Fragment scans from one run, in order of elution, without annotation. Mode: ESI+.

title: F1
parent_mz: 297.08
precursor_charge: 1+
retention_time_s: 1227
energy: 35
peaks:
  - {x: 280.98, i: 10000}
  - {x: 279.11, i: 1059}
  - {x: 239.14, i: 320}

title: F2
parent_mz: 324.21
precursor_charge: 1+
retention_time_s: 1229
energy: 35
peaks:
  - {x: 269.16, i: 10000}
  - {x: 268.18, i: 4199}
  - {x: 212.06, i: 320}

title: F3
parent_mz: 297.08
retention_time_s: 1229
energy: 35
peaks:
  - {x: 281.06, i: 10000}
  - {x: 279.01, i: 733}
  - {x: 239.15, i: 346}

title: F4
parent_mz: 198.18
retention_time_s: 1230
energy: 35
peaks:
  - {x: 120.92, i: 4309}
  - {x: 114.04, i: 4316}
  - {x: 110.93, i: 4177}
  - {x: 106.89, i: 5483}
  - {x: 99.95, i: 4009}
  - {x: 96.87, i: 9551}
  - {x: 94.91, i: 4829}
  - {x: 82.89, i: 10000}
  - {x: 80.92, i: 5586}
  - {x: 68.92, i: 3994}

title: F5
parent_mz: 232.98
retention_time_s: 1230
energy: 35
peaks:
  - {x: 217.85, i: 1213}
  - {x: 214.94, i: 368}
  - {x: 209.80, i: 1161}
  - {x: 191.76, i: 10000}
  - {x: 176.87, i: 314}

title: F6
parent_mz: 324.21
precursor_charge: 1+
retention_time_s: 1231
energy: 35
peaks:
  - {x: 268.16, i: 10000}
  - {x: 212.06, i: 379}

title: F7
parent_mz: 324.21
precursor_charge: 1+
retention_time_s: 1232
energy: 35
peaks:
  - {x: 307.06, i: 692}
  - {x: 269.10, i: 10000}
  - {x: 268.08, i: 3215}

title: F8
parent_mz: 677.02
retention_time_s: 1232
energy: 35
peaks:
  - {x: 658.97, i: 3276}
  - {x: 644.47, i: 10000}
  - {x: 597.74, i: 6309}
  - {x: 534.60, i: 2969}
  - {x: 516.13, i: 4172}
  - {x: 495.29, i: 1823}
  - {x: 465.40, i: 2415}
  - {x: 403.55, i: 2000}
  - {x: 395.34, i: 3811}
  - {x: 202.23, i: 2499}

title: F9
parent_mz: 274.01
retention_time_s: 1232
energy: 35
peaks:
  - {x: 256.10, i: 10000}
  - {x: 255.32, i: 3015}
  - {x: 231.11, i: 3289}
  - {x: 217.16, i: 5908}
  - {x: 203.11, i: 2969}
  - {x: 189.03, i: 3413}
  - {x: 177.19, i: 2566}
  - {x: 163.01, i: 4531}
  - {x: 148.95, i: 5801}
  - {x: 135.06, i: 3262}

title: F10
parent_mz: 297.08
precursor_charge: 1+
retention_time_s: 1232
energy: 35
peaks:
  - {x: 281.03, i: 10000}
  - {x: 279.18, i: 883}
  - {x: 255.69, i: 343}

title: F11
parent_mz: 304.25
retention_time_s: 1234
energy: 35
peaks:
  - {x: 286.90, i: 7876}
  - {x: 286.20, i: 10000}
  - {x: 263.89, i: 1320}
  - {x: 262.89, i: 4946}
  - {x: 259.01, i: 1366}
  - {x: 255.03, i: 886}
  - {x: 240.86, i: 822}
  - {x: 227.02, i: 715}
  - {x: 142.20, i: 775}
  - {x: 135.72, i: 1584}

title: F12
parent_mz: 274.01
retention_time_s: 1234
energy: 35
peaks:
  - {x: 256.31, i: 7520}
  - {x: 255.48, i: 8652}
  - {x: 232.76, i: 8882}
  - {x: 231.01, i: 6812}
  - {x: 217.11, i: 10000}
  - {x: 189.05, i: 6709}
  - {x: 163.13, i: 9165}
  - {x: 161.05, i: 7095}
  - {x: 149.01, i: 9131}
  - {x: 121.03, i: 7090}

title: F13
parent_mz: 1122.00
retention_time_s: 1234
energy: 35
peaks:
  - {x: 1121.90, i: 4712}
  - {x: 1007.72, i: 518}
  - {x: 991.11, i: 834}
  - {x: 990.04, i: 10000}
  - {x: 889.99, i: 2922}
  - {x: 877.96, i: 3157}
  - {x: 857.92, i: 820}
  - {x: 789.87, i: 873}
  - {x: 778.06, i: 1008}
  - {x: 679.23, i: 1051}

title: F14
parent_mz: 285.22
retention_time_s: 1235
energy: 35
peaks:
  - {x: 267.04, i: 5356}
  - {x: 257.13, i: 2107}
  - {x: 243.12, i: 10000}
  - {x: 229.00, i: 2045}
  - {x: 225.18, i: 4321}
  - {x: 211.18, i: 1919}
  - {x: 197.21, i: 3804}
  - {x: 155.01, i: 2418}
  - {x: 146.95, i: 3550}
  - {x: 123.01, i: 3220}

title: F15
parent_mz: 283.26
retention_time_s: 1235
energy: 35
peaks:
  - {x: 268.18, i: 1320}
  - {x: 267.07, i: 3833}
  - {x: 265.14, i: 10000}
  - {x: 247.24, i: 3584}
  - {x: 241.05, i: 3169}
  - {x: 236.98, i: 1127}
  - {x: 213.08, i: 1150}
  - {x: 177.01, i: 2756}
  - {x: 134.96, i: 915}
  - {x: 132.99, i: 3533}

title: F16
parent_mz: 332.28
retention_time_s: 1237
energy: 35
peaks:
  - {x: 328.85, i: 832}
  - {x: 313.94, i: 10000}
  - {x: 304.18, i: 459}
  - {x: 291.83, i: 849}
  - {x: 291.04, i: 1550}
  - {x: 289.24, i: 916}
  - {x: 286.75, i: 852}
  - {x: 254.92, i: 683}
  - {x: 253.27, i: 1169}
  - {x: 127.11, i: 494}

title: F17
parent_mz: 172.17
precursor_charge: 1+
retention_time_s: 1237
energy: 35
peaks:
  - {x: 162.62, i: 527}
  - {x: 154.92, i: 609}
  - {x: 153.99, i: 2961}
  - {x: 143.97, i: 469}
  - {x: 130.89, i: 10000}
  - {x: 125.96, i: 881}
  - {x: 115.95, i: 649}
  - {x: 113.79, i: 334}
  - {x: 112.26, i: 320}
  - {x: 88.94, i: 305}

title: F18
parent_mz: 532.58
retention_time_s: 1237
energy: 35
peaks:
  - {x: 532.67, i: 733}
  - {x: 515.10, i: 825}
  - {x: 513.90, i: 533}
  - {x: 505.67, i: 373}
  - {x: 493.87, i: 356}
  - {x: 283.41, i: 358}
  - {x: 282.41, i: 10000}
  - {x: 268.58, i: 584}

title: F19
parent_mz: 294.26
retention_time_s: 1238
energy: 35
peaks:
  - {x: 285.84, i: 310}
  - {x: 279.01, i: 337}
  - {x: 276.92, i: 304}
  - {x: 275.91, i: 445}
  - {x: 270.92, i: 500}
  - {x: 253.94, i: 858}
  - {x: 252.86, i: 1420}
  - {x: 249.13, i: 10000}
  - {x: 248.52, i: 1566}
  - {x: 173.10, i: 324}

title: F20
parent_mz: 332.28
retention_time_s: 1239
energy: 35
peaks:
  - {x: 315.34, i: 1242}
  - {x: 313.84, i: 10000}
  - {x: 305.01, i: 1483}
  - {x: 290.78, i: 1545}
  - {x: 290.00, i: 1365}
  - {x: 286.66, i: 1810}
  - {x: 285.71, i: 2383}
  - {x: 196.82, i: 891}
  - {x: 191.91, i: 768}
  - {x: 135.81, i: 1063}

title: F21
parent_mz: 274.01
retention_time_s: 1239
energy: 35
peaks:
  - {x: 256.08, i: 8184}
  - {x: 255.22, i: 6309}
  - {x: 232.92, i: 10000}
  - {x: 217.19, i: 8613}
  - {x: 203.42, i: 4751}
  - {x: 189.17, i: 5679}
  - {x: 176.95, i: 4668}
  - {x: 163.12, i: 9414}
  - {x: 149.19, i: 3491}
  - {x: 123.02, i: 4001}

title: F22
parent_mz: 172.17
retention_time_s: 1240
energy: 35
peaks:
  - {x: 153.89, i: 2966}
  - {x: 143.88, i: 479}
  - {x: 130.87, i: 10000}
  - {x: 125.95, i: 502}
  - {x: 116.00, i: 1205}
  - {x: 113.10, i: 385}
  - {x: 112.49, i: 541}
  - {x: 88.92, i: 801}
  - {x: 59.86, i: 348}

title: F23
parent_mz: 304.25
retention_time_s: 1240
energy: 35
peaks:
  - {x: 294.84, i: 1824}
  - {x: 286.85, i: 8213}
  - {x: 286.13, i: 8584}
  - {x: 280.81, i: 1981}
  - {x: 273.07, i: 1495}
  - {x: 263.85, i: 1744}
  - {x: 262.91, i: 10000}
  - {x: 258.82, i: 1182}
  - {x: 257.98, i: 1517}
  - {x: 199.04, i: 2515}

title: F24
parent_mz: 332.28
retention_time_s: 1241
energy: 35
peaks:
  - {x: 323.11, i: 1930}
  - {x: 315.20, i: 2805}
  - {x: 313.85, i: 10000}
  - {x: 309.81, i: 970}
  - {x: 290.94, i: 4719}
  - {x: 287.18, i: 1736}
  - {x: 285.99, i: 1316}
  - {x: 256.11, i: 1523}
  - {x: 251.95, i: 999}
  - {x: 111.98, i: 1327}

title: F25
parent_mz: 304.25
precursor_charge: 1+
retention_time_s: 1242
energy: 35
peaks:
  - {x: 286.81, i: 10000}
  - {x: 285.98, i: 7285}
  - {x: 281.85, i: 979}
  - {x: 280.79, i: 6201}
  - {x: 263.81, i: 3464}
  - {x: 262.86, i: 7417}
  - {x: 260.20, i: 1300}
  - {x: 245.13, i: 1552}
  - {x: 227.68, i: 1746}
  - {x: 198.94, i: 1406}

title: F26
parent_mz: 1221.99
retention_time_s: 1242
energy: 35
peaks:
  - {x: 1221.92, i: 9067}
  - {x: 1090.92, i: 1669}
  - {x: 1089.93, i: 10000}
  - {x: 991.09, i: 1271}
  - {x: 989.90, i: 6240}
  - {x: 978.01, i: 2085}
  - {x: 890.02, i: 2347}
  - {x: 877.96, i: 1807}
  - {x: 777.80, i: 1892}
  - {x: 766.07, i: 1123}

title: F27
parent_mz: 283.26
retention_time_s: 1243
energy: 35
peaks:
  - {x: 267.05, i: 7007}
  - {x: 265.02, i: 10000}
  - {x: 247.10, i: 2122}
  - {x: 241.03, i: 3462}
  - {x: 237.13, i: 1224}
  - {x: 213.05, i: 1584}
  - {x: 176.95, i: 2781}
  - {x: 133.04, i: 2150}
  - {x: 94.87, i: 1257}
  - {x: 88.96, i: 2241}

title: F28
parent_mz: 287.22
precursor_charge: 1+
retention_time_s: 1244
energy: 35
peaks:
  - {x: 272.26, i: 907}
  - {x: 271.03, i: 1014}
  - {x: 269.12, i: 10000}
  - {x: 259.22, i: 1038}
  - {x: 245.56, i: 1333}
  - {x: 224.90, i: 1880}
  - {x: 177.07, i: 1385}
  - {x: 175.08, i: 1409}
  - {x: 163.08, i: 1821}
  - {x: 111.16, i: 1202}

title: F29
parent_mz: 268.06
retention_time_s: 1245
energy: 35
peaks:
  - {x: 252.88, i: 609}
  - {x: 251.96, i: 884}
  - {x: 249.95, i: 6743}
  - {x: 236.06, i: 893}
  - {x: 226.91, i: 4893}
  - {x: 222.91, i: 1542}
  - {x: 212.01, i: 10000}
  - {x: 210.09, i: 635}
  - {x: 154.96, i: 875}
  - {x: 141.86, i: 573}

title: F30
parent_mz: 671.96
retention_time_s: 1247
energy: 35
peaks:
  - {x: 672.04, i: 7617}
  - {x: 649.01, i: 10000}
  - {x: 617.71, i: 8271}
  - {x: 601.72, i: 5879}
  - {x: 567.54, i: 7607}
  - {x: 544.43, i: 6855}
  - {x: 513.16, i: 5762}
  - {x: 503.81, i: 7817}
  - {x: 427.24, i: 6860}
  - {x: 251.22, i: 8594}

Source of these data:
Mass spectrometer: LTQ-FT (Thermo Fisher Scientific)
Sample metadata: a blank or control run
Title: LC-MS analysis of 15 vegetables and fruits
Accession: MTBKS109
